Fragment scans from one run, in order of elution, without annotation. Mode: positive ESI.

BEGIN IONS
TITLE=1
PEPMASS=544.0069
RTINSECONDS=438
89.061 7
133.085 7
166.090 6
177.114 5
210.123 4
421.238 3
540.856 3
541.998 6
542.343 4
544.005 100
END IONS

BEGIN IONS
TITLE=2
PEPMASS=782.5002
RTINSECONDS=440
89.061 3
133.087 3
419.324 3
749.494 2
749.995 2
771.507 2
779.549 13
780.025 17
780.532 17
782.499 100
END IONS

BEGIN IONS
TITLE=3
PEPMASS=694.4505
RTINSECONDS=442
89.059 3
133.085 3
177.112 3
221.139 2
683.458 2
683.960 1
691.496 5
691.969 15
692.473 10
694.448 100
END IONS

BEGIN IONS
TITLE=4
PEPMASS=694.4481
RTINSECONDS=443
89.060 3
133.085 2
177.112 2
683.455 2
683.961 1
691.443 2
691.493 3
691.966 13
692.469 10
694.447 100
END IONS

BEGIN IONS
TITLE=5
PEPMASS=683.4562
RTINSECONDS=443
89.060 100
133.085 73
177.111 46
188.103 44
210.119 34
232.129 58
254.143 47
680.424 93
680.923 42
683.454 72
END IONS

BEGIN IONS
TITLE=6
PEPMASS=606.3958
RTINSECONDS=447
89.060 2
133.085 2
177.113 2
221.138 1
595.405 3
595.903 3
603.392 1
603.917 8
604.420 7
606.395 100
END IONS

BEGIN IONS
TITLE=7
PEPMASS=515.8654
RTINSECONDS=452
89.061 48
133.086 100
144.077 65
177.112 47
188.104 39
395.229 59
395.731 35
507.349 72
507.853 34
515.864 64
END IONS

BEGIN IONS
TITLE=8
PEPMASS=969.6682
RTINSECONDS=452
133.086 1
965.717 3
966.715 1
969.669 100
END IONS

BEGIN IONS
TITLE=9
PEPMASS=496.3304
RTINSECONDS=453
85.100 1
89.059 2
133.088 1
153.095 1
177.112 2
188.105 2
210.115 2
373.716 2
485.341 2
496.329 100
END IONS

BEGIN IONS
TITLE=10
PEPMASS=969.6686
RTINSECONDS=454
133.081 1
177.111 1
549.378 1
965.710 3
966.666 1
966.721 1
967.641 1
967.702 1
969.668 100
END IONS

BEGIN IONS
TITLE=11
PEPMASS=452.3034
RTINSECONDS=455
89.060 7
130.080 2
133.087 3
155.101 2
177.111 3
199.121 2
282.280 2
329.188 3
449.296 2
452.303 100
END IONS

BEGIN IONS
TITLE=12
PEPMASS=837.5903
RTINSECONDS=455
184.072 1
833.646 1
834.641 1
835.525 1
835.587 1
837.591 100
END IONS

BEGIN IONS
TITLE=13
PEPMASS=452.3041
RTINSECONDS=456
83.086 3
89.061 5
155.099 3
285.162 2
315.195 2
413.377 2
435.325 4
437.337 3
450.321 4
452.304 100
END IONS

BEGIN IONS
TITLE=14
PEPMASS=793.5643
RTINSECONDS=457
184.076 1
789.613 2
791.562 1
793.564 100
END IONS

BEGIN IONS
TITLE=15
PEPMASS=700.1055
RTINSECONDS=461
89.059 7
133.084 3
177.113 3
210.116 3
221.134 4
683.530 6
697.135 3
697.427 3
698.453 19
700.104 100
END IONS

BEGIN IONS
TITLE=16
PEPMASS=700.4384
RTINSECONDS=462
89.061 6
166.090 4
210.116 6
401.238 4
639.511 5
693.451 5
697.471 4
698.452 28
698.785 13
700.438 100
END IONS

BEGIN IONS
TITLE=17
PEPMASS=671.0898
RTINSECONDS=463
89.060 3
133.085 5
144.079 2
177.112 3
221.137 3
663.425 3
664.105 2
669.100 11
669.436 11
671.087 100
END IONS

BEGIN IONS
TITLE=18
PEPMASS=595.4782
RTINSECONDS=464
89.058 49
133.085 45
177.111 18
221.140 19
313.312 23
357.339 28
371.228 20
592.424 23
593.396 19
595.483 100
END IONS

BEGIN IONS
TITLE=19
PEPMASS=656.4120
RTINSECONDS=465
85.101 3
89.061 5
133.086 6
144.078 3
177.110 3
221.138 2
653.436 2
654.423 14
654.761 16
656.411 100
END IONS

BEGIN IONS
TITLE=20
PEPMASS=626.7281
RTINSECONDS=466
89.060 6
133.085 6
144.077 3
177.111 6
619.403 3
619.733 3
623.031 7
624.038 5
625.072 8
626.726 100
END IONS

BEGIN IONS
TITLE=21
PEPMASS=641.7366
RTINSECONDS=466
89.059 4
133.085 6
144.078 4
177.109 4
188.104 3
634.074 3
634.743 3
639.749 10
640.082 9
641.737 100
END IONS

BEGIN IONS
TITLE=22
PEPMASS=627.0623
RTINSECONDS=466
89.060 4
133.088 4
144.078 3
166.089 3
619.403 3
619.731 3
624.033 10
625.075 12
625.405 10
627.061 100
END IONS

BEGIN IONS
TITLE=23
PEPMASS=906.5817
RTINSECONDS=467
89.060 2
166.089 1
177.115 1
873.584 1
874.085 1
902.635 1
903.626 1
904.104 10
904.602 12
906.581 100
END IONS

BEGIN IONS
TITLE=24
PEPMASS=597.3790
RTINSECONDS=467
89.059 7
133.085 6
144.077 3
166.091 4
177.111 4
188.105 3
221.138 2
590.384 2
595.726 5
597.375 100
END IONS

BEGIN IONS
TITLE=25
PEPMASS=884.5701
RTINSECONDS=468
89.060 2
133.087 1
166.089 1
221.140 1
873.585 1
880.609 2
881.619 1
882.087 12
882.589 12
884.568 100
END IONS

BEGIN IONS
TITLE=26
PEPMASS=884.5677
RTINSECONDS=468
89.060 1
133.084 1
166.089 1
177.114 1
221.139 1
880.606 5
881.604 3
882.090 13
882.593 16
884.568 100
END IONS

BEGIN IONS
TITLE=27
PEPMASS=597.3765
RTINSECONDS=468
89.059 4
133.085 5
144.079 3
166.089 3
177.112 3
188.101 3
210.117 3
221.137 2
595.720 6
597.376 100
END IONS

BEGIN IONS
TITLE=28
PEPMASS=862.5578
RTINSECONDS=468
89.059 1
133.085 2
166.090 1
177.110 2
221.139 1
851.569 1
860.078 11
860.577 13
860.677 1
862.555 100
END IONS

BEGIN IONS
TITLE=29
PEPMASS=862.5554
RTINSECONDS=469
89.061 2
133.085 2
177.112 1
221.142 1
311.295 1
829.545 1
830.044 1
860.075 16
860.577 14
862.554 100
END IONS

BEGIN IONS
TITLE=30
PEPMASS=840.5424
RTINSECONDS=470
89.059 2
133.085 2
177.112 1
808.039 1
829.552 1
836.578 7
837.583 4
838.063 15
838.565 17
840.541 100
END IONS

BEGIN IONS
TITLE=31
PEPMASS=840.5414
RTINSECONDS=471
89.059 3
133.085 1
807.534 2
808.036 1
830.055 1
836.579 36
837.582 18
838.064 10
838.568 13
840.541 100
END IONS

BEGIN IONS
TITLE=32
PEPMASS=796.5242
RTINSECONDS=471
89.060 3
133.085 5
177.112 4
221.139 3
265.165 2
792.553 9
793.557 4
794.037 15
794.543 16
796.516 100
END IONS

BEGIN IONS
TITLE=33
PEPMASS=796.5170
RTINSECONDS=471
89.060 2
133.086 3
177.112 3
221.139 1
265.166 1
792.551 11
793.553 6
794.037 15
794.541 14
796.515 100
END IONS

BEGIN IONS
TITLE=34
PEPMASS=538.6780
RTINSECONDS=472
89.060 10
124.081 3
133.088 8
144.079 5
166.091 4
177.110 6
188.102 6
210.116 4
232.127 3
538.674 100
END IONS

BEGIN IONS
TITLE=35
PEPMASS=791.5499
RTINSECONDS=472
89.060 2
133.085 2
144.077 1
177.113 2
311.293 1
312.299 1
507.278 1
785.530 1
789.532 2
791.550 100
END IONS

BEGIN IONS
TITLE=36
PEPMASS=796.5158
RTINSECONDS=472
89.059 2
133.085 2
177.113 2
763.519 1
764.017 1
792.552 21
793.553 12
794.038 12
794.541 13
796.516 100
END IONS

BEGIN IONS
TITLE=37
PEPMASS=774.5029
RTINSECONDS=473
89.059 1
133.086 2
177.113 1
221.138 1
741.999 1
763.512 1
764.009 1
772.024 15
772.526 15
774.502 100
END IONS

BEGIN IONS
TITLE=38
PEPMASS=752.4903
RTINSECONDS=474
89.060 2
133.087 2
177.112 2
741.498 1
741.999 2
748.527 7
749.531 5
750.012 16
750.515 14
752.490 100
END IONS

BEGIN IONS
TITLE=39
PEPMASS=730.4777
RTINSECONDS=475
89.060 2
133.086 2
177.112 3
221.138 2
265.166 1
719.484 2
719.988 2
727.999 16
728.500 12
730.477 100
END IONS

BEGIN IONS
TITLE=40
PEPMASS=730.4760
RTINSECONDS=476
89.060 2
133.085 3
177.112 2
221.136 1
697.972 1
719.480 1
719.992 1
727.998 10
728.500 10
730.477 100
END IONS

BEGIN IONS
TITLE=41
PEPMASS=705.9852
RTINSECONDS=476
89.060 11
133.086 10
177.112 6
221.139 5
232.130 2
243.152 3
697.469 8
697.977 4
703.498 100
705.986 46
END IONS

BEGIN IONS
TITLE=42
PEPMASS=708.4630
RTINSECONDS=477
89.060 2
133.085 2
177.112 1
675.458 1
675.960 1
697.471 1
697.973 1
705.985 13
706.486 10
708.464 100
END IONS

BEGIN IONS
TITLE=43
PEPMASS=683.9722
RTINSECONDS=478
89.059 22
133.085 26
177.113 15
377.213 7
653.449 11
653.954 7
675.462 13
675.962 15
676.461 8
683.972 100
END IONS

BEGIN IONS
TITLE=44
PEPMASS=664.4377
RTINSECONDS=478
89.061 2
133.086 2
177.112 2
199.126 1
221.139 1
653.447 3
653.948 2
661.960 13
662.461 8
664.437 100
END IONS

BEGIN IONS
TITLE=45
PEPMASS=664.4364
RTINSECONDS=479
89.060 2
133.085 2
144.076 1
177.112 2
631.431 2
653.446 2
653.947 1
661.959 8
662.459 8
664.437 100
END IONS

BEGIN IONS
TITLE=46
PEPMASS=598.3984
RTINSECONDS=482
89.060 2
133.085 2
177.112 2
221.139 1
232.129 1
587.407 3
587.910 2
595.919 6
596.421 4
598.398 100
END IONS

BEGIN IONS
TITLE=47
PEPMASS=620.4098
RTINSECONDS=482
331.952 3
393.971 4
455.985 3
475.995 4
477.989 4
540.006 11
558.017 6
617.935 5
618.433 6
620.411 100
END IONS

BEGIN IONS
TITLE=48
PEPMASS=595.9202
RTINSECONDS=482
89.060 43
133.085 43
177.113 26
221.139 14
232.130 12
254.143 12
587.407 52
587.908 45
588.411 12
595.919 100
END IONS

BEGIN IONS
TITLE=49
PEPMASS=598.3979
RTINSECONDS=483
89.060 2
133.085 2
166.090 1
177.111 1
565.394 1
587.404 2
587.911 1
595.919 3
596.420 3
598.398 100
END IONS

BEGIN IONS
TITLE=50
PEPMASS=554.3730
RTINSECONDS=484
89.060 3
133.085 3
177.112 3
199.124 1
221.137 1
543.381 2
543.883 2
551.895 2
552.397 1
554.372 100
END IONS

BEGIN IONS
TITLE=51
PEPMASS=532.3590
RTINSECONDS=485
89.060 2
133.086 3
177.112 2
188.103 1
395.227 1
521.368 2
521.871 2
529.882 1
530.383 1
532.359 100
END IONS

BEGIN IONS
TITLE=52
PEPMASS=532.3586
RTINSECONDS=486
89.060 2
133.087 2
210.115 1
254.144 1
395.227 2
521.367 2
521.864 1
529.883 2
530.385 1
532.358 100
END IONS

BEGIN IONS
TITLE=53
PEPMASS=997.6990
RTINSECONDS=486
993.745 2
994.752 1
997.700 100
END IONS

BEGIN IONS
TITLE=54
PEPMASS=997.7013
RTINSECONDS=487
993.747 2
994.748 1
995.686 1
997.700 100
END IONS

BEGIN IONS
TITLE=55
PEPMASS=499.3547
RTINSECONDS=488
85.100 27
89.059 100
133.086 63
166.090 94
177.116 36
188.103 27
210.116 41
232.129 46
254.142 38
373.217 29
END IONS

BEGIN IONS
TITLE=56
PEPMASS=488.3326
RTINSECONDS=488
89.061 2
133.086 2
155.100 1
166.091 1
177.113 2
188.103 1
351.198 1
477.340 1
477.841 1
488.332 100
END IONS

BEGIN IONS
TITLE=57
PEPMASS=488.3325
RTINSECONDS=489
89.059 1
133.085 1
166.088 1
233.114 4
351.201 1
351.704 1
477.344 2
477.850 1
481.259 1
488.333 100
END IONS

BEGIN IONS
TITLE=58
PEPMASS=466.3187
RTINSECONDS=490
89.062 3
133.087 5
154.122 2
177.108 1
180.139 6
310.312 14
311.315 6
463.427 5
464.437 2
466.319 100
END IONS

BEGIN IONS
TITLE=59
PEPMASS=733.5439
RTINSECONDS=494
731.472 3
733.544 100
END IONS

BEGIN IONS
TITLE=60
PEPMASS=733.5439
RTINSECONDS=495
731.473 5
733.544 100
END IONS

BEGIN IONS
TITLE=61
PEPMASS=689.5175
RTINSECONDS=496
686.565 1
689.518 100
END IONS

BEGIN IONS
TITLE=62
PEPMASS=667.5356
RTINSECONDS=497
89.059 38
133.084 36
177.110 35
184.074 22
265.164 20
415.255 28
664.447 69
664.500 21
665.478 38
667.537 100
END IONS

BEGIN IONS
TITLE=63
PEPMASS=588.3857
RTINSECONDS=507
282.282 11
309.336 10
411.361 19
475.995 11
558.016 28
585.423 16
585.462 22
586.050 31
586.411 22
588.387 100
END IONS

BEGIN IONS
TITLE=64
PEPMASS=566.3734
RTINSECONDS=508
89.059 11
121.106 10
167.105 11
195.100 12
227.197 10
282.277 11
283.266 10
563.409 29
564.843 10
566.372 100
END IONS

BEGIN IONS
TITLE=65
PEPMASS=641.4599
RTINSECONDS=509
165.098 4
166.093 4
244.162 4
411.361 3
596.612 3
638.728 4
639.335 6
639.419 7
639.463 7
641.459 100
END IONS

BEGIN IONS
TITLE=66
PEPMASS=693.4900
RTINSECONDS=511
184.072 14
253.146 16
368.336 12
409.222 12
690.465 17
690.498 21
690.542 23
690.978 12
691.473 64
693.488 100
END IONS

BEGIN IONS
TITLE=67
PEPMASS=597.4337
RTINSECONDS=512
161.114 4
170.117 7
296.260 4
317.175 6
558.024 4
577.542 4
593.946 6
594.452 15
595.463 7
597.432 100
END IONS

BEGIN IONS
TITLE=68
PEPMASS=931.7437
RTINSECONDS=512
225.165 2
270.938 2
274.218 2
439.361 2
927.675 3
928.652 3
929.557 2
929.626 4
929.685 4
931.740 100
END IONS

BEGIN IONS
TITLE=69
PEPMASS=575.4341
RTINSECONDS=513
151.114 10
293.263 9
317.170 89
318.175 16
319.188 34
320.192 11
572.413 15
572.444 13
573.414 80
575.426 100
END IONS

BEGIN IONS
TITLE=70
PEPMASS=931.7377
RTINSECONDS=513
311.212 2
631.404 3
927.543 2
927.676 2
928.688 2
929.106 2
929.578 3
929.641 3
929.690 2
931.741 100
END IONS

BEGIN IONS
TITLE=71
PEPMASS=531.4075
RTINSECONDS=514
117.092 17
130.083 14
137.061 16
170.124 17
275.159 100
527.415 21
527.655 14
528.439 35
529.368 26
529.435 27
END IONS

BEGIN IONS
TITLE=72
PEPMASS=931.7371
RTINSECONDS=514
191.114 3
317.179 3
573.393 3
927.606 3
927.666 3
929.622 7
929.691 4
930.107 3
930.198 3
931.745 100
END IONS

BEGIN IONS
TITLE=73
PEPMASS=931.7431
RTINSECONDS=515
191.107 2
244.171 2
249.114 2
345.021 2
848.488 2
927.092 2
927.663 3
929.607 3
929.649 4
931.741 100
END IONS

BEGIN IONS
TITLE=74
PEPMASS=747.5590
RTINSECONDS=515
267.121 8
368.327 9
380.331 12
440.358 9
740.210 9
743.534 17
744.522 15
745.444 12
745.518 39
747.556 100
END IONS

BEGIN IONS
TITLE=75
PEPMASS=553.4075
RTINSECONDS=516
113.070 12
157.095 13
240.211 13
275.158 14
299.164 18
506.466 23
535.449 13
551.361 15
551.428 13
553.409 100
END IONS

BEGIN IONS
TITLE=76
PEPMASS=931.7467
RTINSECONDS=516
241.106 2
317.213 2
663.516 2
927.639 2
927.671 2
928.620 2
928.700 2
929.597 2
929.672 2
931.740 100
END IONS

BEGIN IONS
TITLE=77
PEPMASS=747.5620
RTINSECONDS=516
221.117 15
307.098 13
429.312 14
693.469 17
743.514 12
744.517 17
745.022 12
745.530 41
745.576 18
747.556 100
END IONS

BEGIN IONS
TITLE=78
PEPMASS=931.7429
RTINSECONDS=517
227.199 8
499.383 2
617.435 2
695.460 2
927.623 3
927.796 3
928.640 3
928.699 3
929.670 3
931.740 100
END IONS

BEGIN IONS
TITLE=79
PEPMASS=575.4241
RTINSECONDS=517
97.097 11
125.131 9
317.175 37
318.182 13
319.187 61
320.185 13
321.203 9
572.425 15
573.410 96
575.431 100
END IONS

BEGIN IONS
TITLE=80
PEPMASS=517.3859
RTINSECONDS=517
233.117 30
233.162 6
234.119 7
235.131 14
249.061 6
370.155 6
507.783 6
515.390 9
515.553 5
517.384 100
END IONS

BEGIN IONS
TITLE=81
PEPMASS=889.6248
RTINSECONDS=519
184.075 3
395.190 3
885.676 3
886.596 4
886.657 5
887.604 4
887.646 3
887.687 4
887.748 3
889.618 100
END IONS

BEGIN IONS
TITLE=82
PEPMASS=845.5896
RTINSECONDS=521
227.197 4
841.607 6
841.677 6
842.041 4
842.577 6
843.100 4
843.570 15
843.628 8
844.075 18
845.598 100
END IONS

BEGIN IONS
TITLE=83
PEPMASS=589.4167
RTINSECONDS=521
307.191 31
365.174 21
475.993 21
558.012 23
569.327 12
586.049 36
586.450 12
587.341 12
587.419 29
589.422 100
END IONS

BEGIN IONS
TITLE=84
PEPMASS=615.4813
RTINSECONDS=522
117.090 11
212.917 21
250.906 11
269.938 16
289.945 10
411.375 11
467.806 10
558.016 17
613.447 15
615.484 100
END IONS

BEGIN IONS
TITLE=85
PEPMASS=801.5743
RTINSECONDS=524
117.093 4
228.203 5
258.171 3
768.919 3
798.520 6
798.576 3
798.615 6
798.654 6
799.535 13
801.572 100
END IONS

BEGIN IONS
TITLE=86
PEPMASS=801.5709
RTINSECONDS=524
113.066 2
227.139 2
227.199 3
469.336 2
487.356 2
797.542 4
798.579 3
799.507 4
799.554 4
801.570 100
END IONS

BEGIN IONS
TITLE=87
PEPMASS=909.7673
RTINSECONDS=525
111.118 21
117.092 39
169.191 24
253.289 40
311.333 100
369.372 90
370.380 24
427.416 25
905.652 20
909.760 35
END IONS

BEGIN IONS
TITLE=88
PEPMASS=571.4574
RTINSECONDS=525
127.146 9
195.809 7
197.082 7
317.170 8
409.364 8
415.308 7
568.021 7
569.336 7
569.468 11
571.453 100
END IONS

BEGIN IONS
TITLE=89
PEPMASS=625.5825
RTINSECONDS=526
331.955 3
393.971 4
413.978 3
475.993 3
477.987 3
540.005 10
558.018 4
622.029 100
623.033 28
624.035 5
END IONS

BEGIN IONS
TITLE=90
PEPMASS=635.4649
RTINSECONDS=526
211.093 21
261.181 8
285.207 17
521.322 19
522.373 10
617.443 27
632.463 19
633.448 100
633.759 10
635.459 66
END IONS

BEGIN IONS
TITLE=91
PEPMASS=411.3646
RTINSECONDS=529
119.084 8
121.102 11
144.093 9
147.120 14
201.162 8
245.081 10
391.324 8
395.357 17
409.340 11
411.361 100
END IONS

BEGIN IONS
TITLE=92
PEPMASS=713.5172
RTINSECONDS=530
101.092 2
166.125 2
215.148 2
235.127 2
340.225 2
653.778 2
662.191 2
710.494 2
711.509 6
713.517 100
END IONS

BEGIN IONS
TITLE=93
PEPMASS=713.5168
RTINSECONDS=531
137.111 1
166.133 2
170.106 1
419.194 2
513.332 1
606.404 1
710.516 2
711.448 2
711.514 3
713.518 100
END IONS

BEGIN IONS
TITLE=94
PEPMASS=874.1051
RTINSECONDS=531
171.981 4
188.124 5
233.194 4
289.153 4
607.433 5
871.142 9
871.550 7
871.621 8
872.151 5
874.104 100
END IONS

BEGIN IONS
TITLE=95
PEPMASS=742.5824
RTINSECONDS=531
239.094 32
262.253 100
263.256 36
281.052 48
299.060 53
415.033 23
503.108 35
562.514 34
563.525 23
724.569 58
END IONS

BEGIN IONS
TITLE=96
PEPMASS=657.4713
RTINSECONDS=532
401.230 100
402.233 16
411.362 12
653.765 32
654.108 23
654.425 13
654.772 10
655.451 17
655.953 13
657.470 86
END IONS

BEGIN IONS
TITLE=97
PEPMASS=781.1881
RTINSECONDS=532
223.064 14
341.019 18
356.069 22
373.100 16
430.085 14
446.128 16
777.586 15
778.560 14
779.585 17
781.189 100
END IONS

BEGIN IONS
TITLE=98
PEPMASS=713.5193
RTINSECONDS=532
89.060 7
219.117 5
345.342 5
543.449 5
624.522 6
710.496 10
711.443 10
711.507 11
711.548 13
713.520 100
END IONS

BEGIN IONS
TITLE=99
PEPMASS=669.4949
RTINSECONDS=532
184.071 4
245.149 5
389.253 5
461.299 5
485.322 4
625.611 4
666.470 5
667.428 5
667.510 9
669.491 100
END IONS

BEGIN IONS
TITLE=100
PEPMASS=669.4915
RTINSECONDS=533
125.099 2
175.134 2
411.237 2
412.379 2
653.534 2
666.443 3
666.585 3
667.361 2
667.467 4
669.490 100
END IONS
